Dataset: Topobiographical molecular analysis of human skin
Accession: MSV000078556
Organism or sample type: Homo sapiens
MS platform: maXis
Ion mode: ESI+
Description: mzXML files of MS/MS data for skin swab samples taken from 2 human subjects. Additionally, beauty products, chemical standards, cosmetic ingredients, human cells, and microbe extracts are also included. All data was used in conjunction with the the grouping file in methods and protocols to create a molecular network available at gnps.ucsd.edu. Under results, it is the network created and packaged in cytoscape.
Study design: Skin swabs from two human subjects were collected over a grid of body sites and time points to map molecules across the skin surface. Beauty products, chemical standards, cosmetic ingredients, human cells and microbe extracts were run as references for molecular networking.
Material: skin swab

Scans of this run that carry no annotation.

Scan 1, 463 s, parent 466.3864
mz <- c(111.1503, 125.1695, 133.1262, 135.1459, 177.1666, 195.1851, 221.2030, 239.2234, 240.2291, 343.4231, 405.4906, 449.5239, 450.5275, 451.5287, 452.5352)
intensity <- c(237, 213, 2083, 213, 1060, 487, 308, 3137, 620, 856, 251, 10000, 3176, 734, 256)

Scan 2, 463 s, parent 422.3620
mz <- c(117.1263, 125.1683, 133.1271, 134.1330, 151.1403, 177.1658, 195.1835, 196.1854, 251.1246, 339.3910, 340.3954, 405.4842, 406.4871, 407.4895)
intensity <- c(259, 222, 1263, 265, 247, 851, 3052, 425, 623, 358, 407, 10000, 2009, 407)

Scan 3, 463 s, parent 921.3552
mz <- c(105.0631, 111.0790, 177.1454, 178.1511, 246.0126, 322.0312, 377.3137, 378.3193, 399.3047, 427.4770, 454.0909, 524.1094, 545.4124, 566.1385, 599.4755, 678.1894, 778.6553, 790.2357, 799.6461, 800.6467, 917.7602, 918.7689)
intensity <- c(3990, 1639, 10000, 2353, 1722, 2688, 1807, 1597, 1975, 2899, 2353, 1429, 5589, 1639, 3824, 3403, 1849, 3780, 2268, 2563, 3488, 2268)

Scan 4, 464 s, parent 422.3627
mz <- c(133.0842, 151.0937, 169.1945, 177.1103, 195.1210, 196.1241, 211.2428, 251.0448, 299.2938, 300.2961, 317.2999, 339.2846, 340.2905, 361.3279, 405.3559, 406.3595, 407.3590)
intensity <- c(1471, 295, 206, 1167, 4873, 614, 440, 806, 605, 230, 323, 553, 726, 244, 10000, 2751, 473)

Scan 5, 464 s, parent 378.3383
mz <- c(107.0684, 125.0953, 127.1472, 128.1522, 133.0855, 139.1477, 141.1631, 151.0946, 152.0965, 153.0990, 155.1794, 191.1793, 211.2402, 255.2629, 299.2939, 300.2929, 311.2203, 317.2986, 337.1047, 361.3289, 362.3327, 363.3476)
intensity <- c(221, 221, 345, 212, 1938, 257, 301, 10000, 655, 478, 230, 336, 690, 363, 593, 310, 230, 327, 443, 6025, 2133, 239)

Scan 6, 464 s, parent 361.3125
mz <- c(105.0320, 105.0619, 106.0356, 107.0655, 109.1044, 116.0501, 133.0849, 135.0453, 141.1570, 142.1745, 151.0944, 152.0977, 155.1724, 162.9524, 163.0739, 164.0759, 165.0802, 178.9983, 263.1111, 341.3048, 342.3073, 358.2268)
intensity <- c(3506, 298, 541, 298, 365, 338, 893, 325, 325, 474, 2666, 460, 271, 338, 10000, 1448, 595, 298, 311, 514, 298, 298)

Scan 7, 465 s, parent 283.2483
mz <- c(95.0836, 109.1011, 111.0786, 115.0725, 121.1009, 123.1153, 125.0942, 125.1298, 135.1151, 139.1108, 149.1308, 153.1261, 163.1461, 167.1406, 177.1617, 181.1577, 191.1774, 195.1721, 209.1877, 247.2406, 265.2512, 266.2542)
intensity <- c(1384, 1628, 1289, 1357, 2686, 1724, 1832, 1602, 3757, 3066, 4626, 2157, 2483, 2837, 2551, 1846, 2144, 1832, 1343, 10000, 8955, 2279)

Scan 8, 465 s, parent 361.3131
mz <- c(105.0319, 107.0705, 111.1135, 114.0987, 116.0494, 133.0813, 136.1265, 137.1351, 142.1628, 151.0953, 163.0734, 163.0997, 164.0771, 213.2342, 215.0394, 227.2372, 267.2599, 271.9725, 305.7799, 339.2196, 341.3055, 358.2307)
intensity <- c(3008, 294, 322, 280, 336, 336, 350, 350, 294, 853, 10000, 280, 2209, 308, 308, 294, 294, 364, 280, 308, 811, 294)

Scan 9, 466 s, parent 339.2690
mz <- c(115.0244, 129.9944, 140.1079, 149.1287, 152.0088, 163.0760, 180.0933, 185.0117, 186.0001, 189.0056, 191.0007, 195.0556, 200.9866, 237.2210, 239.2401, 251.1661, 282.2785, 321.2085, 323.2812, 337.0371, 337.1034, 337.1993)
intensity <- c(309, 309, 370, 927, 309, 556, 417, 309, 293, 340, 432, 309, 309, 293, 324, 417, 340, 401, 355, 370, 10000, 525)

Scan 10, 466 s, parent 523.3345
mz <- c(109.0997, 111.0422, 133.0939, 139.1376, 149.1295, 185.0847, 203.1769, 211.0905, 282.2750, 309.2740, 310.2768, 313.2737, 402.8477, 484.3447, 485.2317, 489.3764, 515.7826, 520.4724, 521.3422, 521.4001, 521.4117, 521.4745)
intensity <- c(2285, 1857, 1715, 1715, 2571, 1786, 3214, 4072, 1786, 4927, 3214, 3499, 1928, 2571, 3429, 2643, 1786, 2643, 10000, 4642, 5428, 2429)

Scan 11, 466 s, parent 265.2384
mz <- c(95.0819, 97.0980, 98.1036, 99.0808, 107.0817, 109.0992, 111.0764, 111.1239, 121.0989, 123.1147, 135.1150, 139.1123, 141.1003, 149.1300, 151.1461, 163.1460, 165.1593, 177.1606, 178.1641, 191.1785, 247.2401, 248.2432)
intensity <- c(1766, 1887, 1084, 1406, 1727, 2971, 1164, 1205, 1244, 1887, 3614, 1365, 1406, 2971, 1967, 2369, 1285, 1205, 1044, 1566, 10000, 3372)

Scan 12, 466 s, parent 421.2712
mz <- c(97.0020, 97.1019, 105.0692, 114.9689, 131.0802, 152.0676, 177.1042, 195.1187, 233.2234, 251.0403, 252.0536, 275.2446, 319.3005, 339.2488, 339.2867, 340.2872, 355.1864, 381.2062, 381.3118, 383.3265, 405.3037, 405.3483)
intensity <- c(1361, 1361, 1361, 1414, 2252, 1361, 1518, 1257, 1570, 7176, 1361, 1257, 1414, 2148, 10000, 1676, 1257, 1624, 1309, 2462, 1990, 1885)

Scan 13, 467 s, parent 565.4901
mz <- c(109.0999, 111.0810, 121.1003, 123.1191, 129.0879, 135.1159, 149.1292, 171.1353, 177.1619, 185.1508, 199.1679, 213.1802, 227.2009, 241.2148, 247.2414, 248.2434, 265.2508, 266.2543, 283.2610, 284.2630, 529.4958, 547.5125)
intensity <- c(1123, 597, 535, 465, 474, 509, 535, 1685, 474, 509, 623, 474, 781, 632, 2554, 754, 10000, 1517, 7476, 1641, 877, 482)

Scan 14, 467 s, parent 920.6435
mz <- c(105.0334, 154.9966, 187.1543, 191.1161, 229.9196, 250.9123, 277.9109, 291.2031, 321.9265, 397.2599, 453.9428, 521.3578, 523.3580, 524.3583, 544.9600, 545.9573, 565.9733, 635.3208, 677.9775, 789.9953, 835.8021, 843.5508)
intensity <- c(3217, 3447, 3217, 3217, 2988, 3332, 3102, 3102, 3332, 2873, 5632, 4595, 5632, 3447, 3908, 6089, 4711, 3678, 10000, 4138, 3332, 3793)

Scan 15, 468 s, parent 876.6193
mz <- c(107.0849, 117.0954, 133.0868, 170.1957, 221.1358, 245.1343, 283.0938, 283.1875, 337.1041, 437.2724, 466.3204, 467.3538, 519.3963, 523.3583, 561.3250, 629.6116, 696.6136, 709.2790, 859.6285, 860.6371, 861.7092, 874.6035)
intensity <- c(2429, 2137, 2234, 2622, 2137, 2040, 2137, 2137, 2234, 2429, 2622, 3692, 2331, 2429, 3885, 2429, 2331, 2137, 10000, 3692, 3496, 3205)

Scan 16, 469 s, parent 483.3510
mz <- c(112.0458, 116.0479, 133.0656, 137.0931, 140.0795, 141.1159, 142.0702, 145.0981, 147.0999, 201.1105, 210.1418, 211.0997, 213.1092, 227.1262, 251.1281, 260.9483, 273.7654, 313.2789, 327.2863, 403.3585, 463.3985, 481.3580)
intensity <- c(3709, 3226, 4354, 3386, 3709, 4354, 3547, 3386, 3547, 3547, 3386, 3547, 3870, 9033, 3547, 3547, 3709, 3709, 3386, 3709, 5000, 10000)

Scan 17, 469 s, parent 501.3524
mz <- c(99.0807, 107.0849, 153.0916, 158.1510, 179.1047, 189.1120, 227.1268, 244.0923, 245.0281, 245.1367, 246.1382, 257.9700, 313.2709, 314.2729, 465.3579, 467.3684, 481.3483, 482.3598, 483.3649, 484.3720, 498.3648, 499.3613)
intensity <- c(873, 723, 1144, 723, 753, 1326, 4216, 753, 844, 7261, 1506, 723, 10000, 2620, 1024, 753, 2048, 1024, 4578, 1597, 1235, 783)

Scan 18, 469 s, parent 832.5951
mz <- c(133.0677, 133.0843, 265.1605, 266.1702, 272.2014, 313.3065, 327.1959, 337.0981, 357.3283, 365.1246, 482.3419, 491.3346, 521.3398, 522.3444, 523.3598, 557.5057, 676.0226, 795.6495, 815.6052, 816.6179, 818.6153, 829.5552)
intensity <- c(2178, 2662, 2824, 2662, 2098, 2904, 2582, 3308, 2098, 2340, 2904, 2904, 7340, 2742, 7420, 2904, 2340, 2742, 10000, 4760, 2178, 3066)

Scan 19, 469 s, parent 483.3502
mz <- c(95.0807, 121.1048, 141.1126, 171.1175, 189.1094, 190.1160, 201.1525, 213.1176, 227.1258, 228.1258, 240.2339, 243.2346, 283.1737, 322.2090, 339.2257, 441.2875, 445.3633, 445.4164, 451.3329, 467.3628, 480.3309, 481.3615)
intensity <- c(920, 846, 1618, 883, 1950, 846, 883, 883, 3495, 883, 846, 956, 883, 846, 883, 1324, 1765, 883, 1287, 1067, 1177, 10000)

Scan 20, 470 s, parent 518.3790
mz <- c(97.0992, 107.0874, 108.0879, 125.0939, 135.0790, 171.1005, 189.1079, 227.1245, 228.1293, 229.1336, 243.1171, 245.1354, 246.1387, 313.2707, 314.2769, 331.2795, 481.3514, 482.3558, 483.3649, 484.3683, 485.3712, 501.3611)
intensity <- c(366, 289, 298, 366, 346, 385, 404, 5850, 1578, 318, 568, 2522, 1155, 3608, 366, 433, 924, 395, 10000, 3118, 385, 289)

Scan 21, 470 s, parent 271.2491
mz <- c(97.1009, 107.0827, 109.0973, 111.0794, 115.0725, 117.0894, 123.1118, 125.0958, 135.1133, 137.1289, 139.1087, 145.1224, 149.1274, 157.1184, 167.1392, 173.1517, 181.1547, 187.1636, 191.1782, 201.1865, 229.2114, 251.2282)
intensity <- c(3281, 2899, 7094, 2899, 3052, 2823, 2899, 3357, 4654, 2899, 2594, 4808, 3281, 2594, 3052, 2365, 10000, 2672, 2823, 2518, 2365, 2823)

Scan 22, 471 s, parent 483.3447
mz <- c(95.0866, 121.0655, 124.1098, 124.1253, 134.0903, 135.0821, 164.1447, 171.0994, 184.2118, 195.1247, 227.1274, 239.1451, 239.2332, 240.1580, 315.1888, 315.3123, 371.0925, 435.3669, 445.3713, 480.3388, 480.3871, 481.3626)
intensity <- c(1428, 1538, 1484, 1428, 1428, 1374, 1428, 2088, 1428, 1484, 5164, 1318, 1703, 1538, 1374, 1374, 1593, 3902, 1428, 1813, 2747, 10000)

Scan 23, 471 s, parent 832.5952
mz <- c(133.0837, 163.0715, 205.0855, 227.1315, 229.0459, 231.1962, 245.1347, 283.1304, 313.2695, 313.3103, 328.3181, 337.1031, 357.3464, 484.3613, 521.3229, 523.3585, 707.4740, 815.6093, 816.6055, 829.5214, 830.5503, 830.6071)
intensity <- c(8690, 3096, 3215, 4406, 3334, 3215, 9167, 3215, 3811, 4527, 3215, 3573, 3811, 10000, 3215, 6430, 3215, 4765, 3690, 5000, 3929, 4288)

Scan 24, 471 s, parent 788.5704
mz <- c(111.0405, 117.0879, 177.1109, 221.1370, 265.1611, 269.2816, 309.1873, 313.3047, 337.1010, 341.2671, 357.3377, 358.3300, 365.1304, 376.2308, 381.3011, 447.3097, 485.2875, 523.3521, 595.4670, 771.5804, 772.5833, 773.4929)
intensity <- c(924, 995, 664, 1137, 616, 687, 758, 711, 1185, 734, 1232, 616, 1729, 664, 1279, 734, 711, 711, 829, 10000, 4477, 995)

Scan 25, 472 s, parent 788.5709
mz <- c(133.0845, 161.1184, 177.1100, 211.1172, 221.1353, 225.2545, 313.3059, 337.1026, 357.3333, 365.1330, 381.2971, 471.2667, 549.3361, 551.4540, 687.4303, 727.5599, 767.6505, 771.5807, 772.5842, 773.5051, 773.5838, 786.5386)
intensity <- c(3048, 792, 1847, 821, 1612, 1408, 2082, 997, 1935, 1876, 1378, 850, 1085, 850, 1026, 792, 1085, 10000, 4486, 1026, 1554, 821)

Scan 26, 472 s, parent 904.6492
mz <- c(115.1075, 116.1144, 117.0888, 135.1193, 143.1054, 173.1519, 201.8585, 231.1942, 233.1765, 289.2335, 293.1708, 337.1011, 340.3043, 365.1378, 481.3173, 495.3643, 496.3681, 506.3441, 525.2354, 669.0120, 887.6686, 902.6080)
intensity <- c(3812, 2457, 2118, 2372, 2203, 10000, 1949, 5083, 1864, 2626, 1949, 3051, 1864, 2034, 1949, 3898, 2965, 2118, 1949, 2372, 3728, 2542)

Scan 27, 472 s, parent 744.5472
mz <- c(117.0925, 133.0858, 149.0580, 173.1556, 175.0949, 177.1113, 221.1392, 261.2022, 265.1654, 283.1743, 313.3056, 317.1513, 337.1059, 397.2250, 399.2579, 401.3647, 402.2375, 608.5100, 639.5042, 727.5535, 728.5581, 729.5703)
intensity <- c(736, 1908, 654, 654, 763, 1036, 654, 654, 1389, 654, 1662, 654, 1063, 681, 845, 954, 654, 709, 954, 10000, 5994, 2290)

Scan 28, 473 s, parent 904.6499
mz <- c(105.0292, 121.0984, 155.1055, 173.1500, 186.0786, 221.1507, 231.1907, 232.2009, 249.2036, 289.2377, 290.2393, 308.2495, 311.1501, 365.1375, 449.3361, 483.3762, 495.3596, 599.4332, 721.8248, 887.6799, 888.6785, 902.4760)
intensity <- c(2500, 2608, 2717, 10000, 2717, 2717, 9346, 2608, 3588, 7937, 5871, 2608, 3153, 4129, 2825, 4456, 5000, 3695, 2717, 3478, 4566, 2608)

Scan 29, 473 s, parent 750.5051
mz <- c(155.1253, 161.1353, 163.0728, 199.1698, 225.1541, 231.9650, 233.1754, 234.9633, 245.1496, 265.1790, 269.7049, 309.1333, 321.1255, 337.1039, 359.2623, 385.2334, 421.3412, 714.4880, 729.5670, 746.5854, 747.5864, 748.5958)
intensity <- c(3581, 3581, 3731, 4327, 3432, 4029, 5817, 3581, 3581, 4477, 3581, 3581, 3581, 5969, 4477, 5372, 5221, 4029, 4624, 9100, 10000, 4624)

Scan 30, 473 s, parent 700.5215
mz <- c(103.0722, 105.0292, 111.1197, 133.0821, 169.1935, 177.1124, 221.1390, 265.1682, 283.1708, 309.1912, 313.3112, 337.1019, 338.1013, 343.1411, 343.1856, 357.3309, 358.3483, 459.2718, 596.4707, 683.5265, 684.5267, 684.7673)
intensity <- c(934, 1100, 934, 1900, 833, 1701, 1100, 1067, 1234, 1234, 1500, 4235, 2301, 1200, 833, 934, 867, 934, 900, 10000, 4300, 900)
